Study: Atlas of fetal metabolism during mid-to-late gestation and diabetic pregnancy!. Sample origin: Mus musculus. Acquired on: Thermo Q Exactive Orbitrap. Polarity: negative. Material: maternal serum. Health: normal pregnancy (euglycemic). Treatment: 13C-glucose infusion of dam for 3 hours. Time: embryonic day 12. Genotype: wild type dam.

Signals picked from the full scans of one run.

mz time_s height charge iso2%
166.0118 390 1.8e4 - -
358.8787 390 1.8e4 - -
333.0672 393 1.4e5 - -
331.0516 393 6.9e4 - -
378.1071 393 6.3e4 - -
316.9793 393 6.0e4 - -
359.0464 393 5.4e4 - -
228.0862 393 3.4e4 - -
157.0100 393 3.3e4 - -
365.0485 393 3.3e4 - -
315.9830 393 1.4e4 - -
172.9685 393 1.4e4 - -
142.9155 396 2.9e5 - -
224.9781 396 1.4e5 - -
279.0515 396 7.6e4 - -
210.9998 396 5.6e4 - -
272.0531 396 5.5e4 - -
316.0021 396 5.3e4 - -
318.0000 396 4.8e4 - -
184.9328 396 3.6e4 - -
184.8929 396 3.1e4 - -
246.9596 396 3.0e4 - -
184.9888 396 2.6e4 - -
347.0831 396 2.3e4 - -
250.9465 396 1.7e4 - -
149.0438 399 4.0e5 1 -
140.9175 399 2.8e5 - -
216.9525 399 2.5e5 - -
214.9544 399 2.5e5 - -
411.0806 399 1.9e5 - -
205.0361 399 1.6e5 - -
305.0435 399 1.3e5 - -
166.9965 399 1.0e5 - -
279.0027 399 7.0e4 - -
167.0268 399 6.8e4 - -
228.9702 399 6.0e4 - -
124.0133 399 3.2e4 - -
262.9944 402 2.9e5 - -
260.9965 402 2.8e5 - -
239.1136 402 1.7e5 - -
168.0168 402 1.5e5 - -
202.9960 402 1.3e5 - -
167.0443 402 1.1e5 - -
330.8598 402 1.1e5 - -
255.8802 402 1.1e5 - -
376.8643 402 1.0e5 - -
332.8577 402 1.0e5 - -
167.0120 402 8.9e4 - -
253.8824 402 8.6e4 - -
374.8667 402 8.5e4 - -
167.0761 402 7.7e4 - -
167.0136 402 7.3e4 - -
135.0229 402 7.1e4 - -
256.8776 402 6.4e4 - -
293.0534 402 6.3e4 - -
178.0704 402 4.9e4 - -
339.0004 402 4.2e4 - -
185.0204 402 4.0e4 - -
204.9935 402 4.0e4 - -
364.0422 402 3.1e4 - -
167.0105 402 3.0e4 - -
163.0232 405 3.9e5 - -
182.8234 405 2.8e5 - -
239.0023 405 1.8e5 - -
290.0054 405 1.6e5 - -
292.0034 405 1.5e5 - -
180.8254 405 1.3e5 - -
130.9556 405 1.3e5 - -
184.8214 405 1.3e5 - -
110.9740 405 1.1e5 - -
269.0134 405 8.0e4 - -
96.9800 405 7.9e4 - -
282.1179 405 7.2e4 - -
135.0107 405 6.4e4 - -
132.9526 405 5.9e4 - -
267.9910 405 5.8e4 - -
134.9864 405 5.8e4 - -
335.0258 405 5.7e4 - -
238.0058 405 5.4e4 - -
174.8275 405 5.2e4 - -
203.0546 405 5.1e4 - -
320.0912 405 4.9e4 - -
358.8538 405 4.9e4 - -
323.0774 405 4.6e4 - -
194.8347 405 4.6e4 - -
198.8298 405 4.4e4 - -
732.0598 405 3.9e4 - -
138.8736 408 4.8e5 - -
286.9106 408 4.8e5 - -
136.8758 408 4.2e5 - -
209.9326 408 3.5e5 - -
223.0668 408 2.3e5 - -
291.0821 408 2.1e5 - -
288.9077 408 2.1e5 - -
348.0854 408 1.9e5 - -
330.0178 408 1.7e5 - -
329.9208 408 1.7e5 - -
140.8708 408 1.6e5 - -
332.0157 408 1.6e5 1 -
366.0482 408 1.5e5 - -
